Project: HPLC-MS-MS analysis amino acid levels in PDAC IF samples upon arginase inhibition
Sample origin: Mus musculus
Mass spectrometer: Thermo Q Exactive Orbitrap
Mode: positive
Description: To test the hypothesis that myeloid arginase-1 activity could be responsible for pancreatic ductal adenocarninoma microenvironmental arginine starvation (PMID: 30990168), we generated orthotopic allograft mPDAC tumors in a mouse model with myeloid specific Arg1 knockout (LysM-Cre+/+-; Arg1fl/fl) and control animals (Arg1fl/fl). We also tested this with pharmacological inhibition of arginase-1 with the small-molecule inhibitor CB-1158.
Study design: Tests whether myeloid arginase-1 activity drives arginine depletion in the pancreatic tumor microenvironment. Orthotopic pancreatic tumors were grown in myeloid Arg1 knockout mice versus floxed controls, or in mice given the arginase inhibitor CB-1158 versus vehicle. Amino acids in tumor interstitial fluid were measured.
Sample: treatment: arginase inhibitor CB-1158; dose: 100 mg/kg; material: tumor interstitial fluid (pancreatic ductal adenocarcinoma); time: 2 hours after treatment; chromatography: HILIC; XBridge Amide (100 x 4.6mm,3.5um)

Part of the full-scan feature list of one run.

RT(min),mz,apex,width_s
6.81,206.1147,2.5e5,7
6.81,241.0109,1.8e5,13
6.81,269.2220,1.7e5,13
6.81,286.2120,1.3e5,10
6.81,220.1327,7.4e4,9
6.81,302.1705,7.2e4,14
6.81,230.1748,5.9e4,9
6.81,139.1228,5.7e4,33
6.81,244.0707,4.5e4,7
6.81,454.3419,4.2e4,6
6.81,235.9751,4.0e4,16
6.81,359.2285,3.6e4,13
6.81,225.0330,3.3e4,19
6.81,268.9456,3.2e4,13
6.83,199.9990,1.4e5,19
6.83,126.1276,1.3e5,10
6.83,226.1910,9.5e4,9
6.83,169.1334,8.0e4,13
6.83,289.1254,7.2e4,7
6.83,264.0532,6.3e4,7
6.83,189.0883,4.5e4,7
6.83,170.8541,4.3e4,33
6.83,234.9613,4.2e4,12
6.83,305.0992,4.0e4,7
6.83,228.0965,3.7e4,6
6.83,352.1269,3.3e4,7
6.83,190.9714,3.2e4,12
6.86,182.0315,5.5e5,17
6.86,378.0705,1.5e5,9
6.86,234.9169,1.5e5,13
6.86,297.9905,1.5e5,17
6.86,280.1538,1.1e5,7
6.86,167.0484,1.1e5,16
6.86,232.0490,1.1e5,9
6.86,191.0224,1.0e5,10
6.86,181.0201,7.1e4,14
6.86,338.9666,6.2e4,11
6.86,296.9269,5.5e4,11
6.86,197.1281,5.1e4,17
6.86,254.9106,4.4e4,13
6.86,252.9716,4.2e4,15
6.86,251.0436,3.7e4,6
6.86,88.1120,3.5e4,24
6.88,122.0811,7.9e5,41
6.88,278.9551,5.3e5,13
6.88,218.9430,5.3e5,13
6.88,294.9287,3.5e5,13
6.88,74.0600,2.9e5,53
6.88,262.9816,2.2e5,14
6.88,94.9295,1.0e5,29
6.88,316.1609,8.8e4,9
6.88,220.9410,8.2e4,11
6.88,228.1591,7.8e4,7
6.88,160.9011,6.8e4,10
6.88,256.9732,6.3e4,11
6.88,258.1080,6.2e4,7
6.88,144.9272,5.4e4,9
6.88,175.0449,4.6e4,6
6.88,205.0640,4.1e4,7
6.88,236.9151,3.8e4,9
6.88,198.9504,3.5e4,7
6.88,176.8752,3.5e4,9
6.88,166.9505,3.3e4,9
6.88,198.9887,3.2e4,13
6.90,232.2016,3.9e5,10
6.90,196.9521,3.6e5,16
6.90,136.0618,2.1e5,27
6.90,78.9556,9.5e4,10
6.90,206.0272,6.8e4,13
6.90,89.1072,6.1e4,32
6.90,212.1043,3.8e4,6
6.90,150.9766,3.6e4,13
6.90,242.2112,3.4e4,6
6.93,202.9690,4.6e5,13
6.93,284.1254,4.3e5,9
6.93,268.1516,3.9e5,9
6.93,146.0187,3.3e5,14
6.93,184.0637,2.2e5,9
6.93,201.0648,2.0e5,7
6.93,136.3002,1.8e5,10
6.93,115.0501,1.5e5,17
6.93,300.9457,8.8e4,10
6.93,376.9315,8.8e4,10
6.93,226.0819,8.6e4,10
6.93,240.9993,7.3e4,14
6.93,316.9197,5.2e4,10
6.93,212.2762,5.1e4,23
6.93,436.9434,5.0e4,9
6.93,132.0768,4.1e4,17
6.93,139.9145,4.1e4,26
6.93,247.0037,3.8e4,10
6.95,248.0891,7.6e5,7
6.95,200.0540,5.8e5,7
6.95,212.9572,5.7e5,6
6.95,163.1089,4.0e5,10
6.95,186.9952,2.7e5,11
6.95,120.1032,2.6e5,10
6.95,175.9987,2.0e5,9
6.95,185.0910,1.6e5,7
6.95,235.0134,1.6e5,7
6.95,158.0123,1.6e5,19
6.95,295.0345,1.2e5,6
6.95,360.9577,1.1e5,10
6.95,174.9953,9.4e4,7
6.95,160.0249,9.3e4,6
6.95,213.1592,9.2e4,13
6.95,243.9438,7.6e4,7
6.95,227.9700,7.4e4,7
6.95,284.9720,7.2e4,10
6.95,344.9835,6.6e4,9
6.95,182.0257,6.3e4,21
6.95,354.9402,6.3e4,11
6.95,214.9553,6.0e4,6
6.95,332.9904,5.7e4,6
6.95,161.9924,5.6e4,9
6.95,204.0156,4.8e4,16
6.95,148.0424,4.5e4,16
6.95,109.0759,4.5e4,25
6.95,279.9583,3.8e4,10
6.95,225.9974,3.7e4,9
6.95,255.9891,3.6e4,11
6.98,165.0507,8.1e5,17
6.98,199.0388,7.5e5,19
6.98,311.0396,6.3e5,9
6.98,295.0656,4.8e5,9
6.98,178.0720,3.8e5,9
6.98,308.1009,3.6e5,7
6.98,276.0399,3.2e5,7
6.98,467.1886,2.4e5,6
6.98,183.0613,1.9e5,17
6.98,218.0334,1.8e5,17
6.98,225.0715,1.7e5,16
6.98,206.0772,1.6e5,17
6.98,240.0651,1.6e5,17
6.98,260.0440,1.4e5,19
6.98,211.1301,1.3e5,7
6.98,339.0168,1.2e5,17
6.98,170.1172,1.2e5,7
6.98,184.0453,1.0e5,16
6.98,173.1166,9.3e4,7
6.98,180.0322,8.8e4,11
6.98,86.0712,8.4e4,7
6.98,177.0745,8.1e4,6
6.98,127.1228,6.5e4,22
6.98,377.1442,6.0e4,9
6.98,259.0598,5.8e4,19
6.98,224.0876,5.1e4,18
6.98,288.0600,5.0e4,6
6.98,358.0112,4.3e4,16
6.98,245.0423,3.9e4,16
6.98,147.1124,3.3e4,13
7.00,153.0899,8.0e5,6
7.00,117.1133,7.8e5,6
7.00,96.9217,7.5e5,16
7.00,124.0868,7.4e5,11
7.00,137.0414,6.7e5,9
7.00,121.0395,4.6e5,10
7.00,101.0709,4.6e5,22
7.00,192.1593,4.5e5,10
7.00,114.8926,3.2e5,36
7.00,266.1383,2.7e5,7
7.00,98.9186,2.5e5,14
7.00,242.1128,2.3e5,7
7.00,155.0870,2.2e5,6
7.00,115.0631,2.1e5,9
7.00,446.2586,2.1e5,6
7.00,185.0210,2.0e5,19
7.00,137.0370,1.9e5,9
7.00,300.1661,1.9e5,7
7.00,213.1957,1.8e5,7
7.00,137.7947,1.7e5,9
7.00,60.0639,1.7e5,19
7.00,274.1644,1.7e5,6
7.00,423.1617,1.6e5,6
7.00,196.0956,1.6e5,6
7.00,137.1013,1.4e5,9
7.00,262.2010,1.4e5,9
7.00,137.0558,1.3e5,9
7.00,213.9340,1.2e5,7
7.00,188.1281,1.2e5,10
7.00,451.2140,1.2e5,7
7.00,137.0288,1.1e5,9
7.00,287.1959,1.1e5,6
7.00,290.1594,1.0e5,6
7.00,197.9600,9.7e4,10
7.00,300.1800,9.0e4,6
7.00,82.9448,8.9e4,22
7.00,119.0351,7.9e4,10
7.00,75.0570,6.9e4,68
7.00,148.1330,6.2e4,13
7.00,215.9313,5.8e4,14
7.00,116.8907,5.8e4,39
7.00,261.1305,5.7e4,32
7.00,121.9743,5.5e4,23
7.00,178.1226,5.0e4,10
7.00,60.0576,4.9e4,19
7.00,226.0476,4.3e4,17
7.00,110.0599,3.9e4,26
7.02,100.1119,6.2e5,6
7.02,126.0661,4.3e5,7
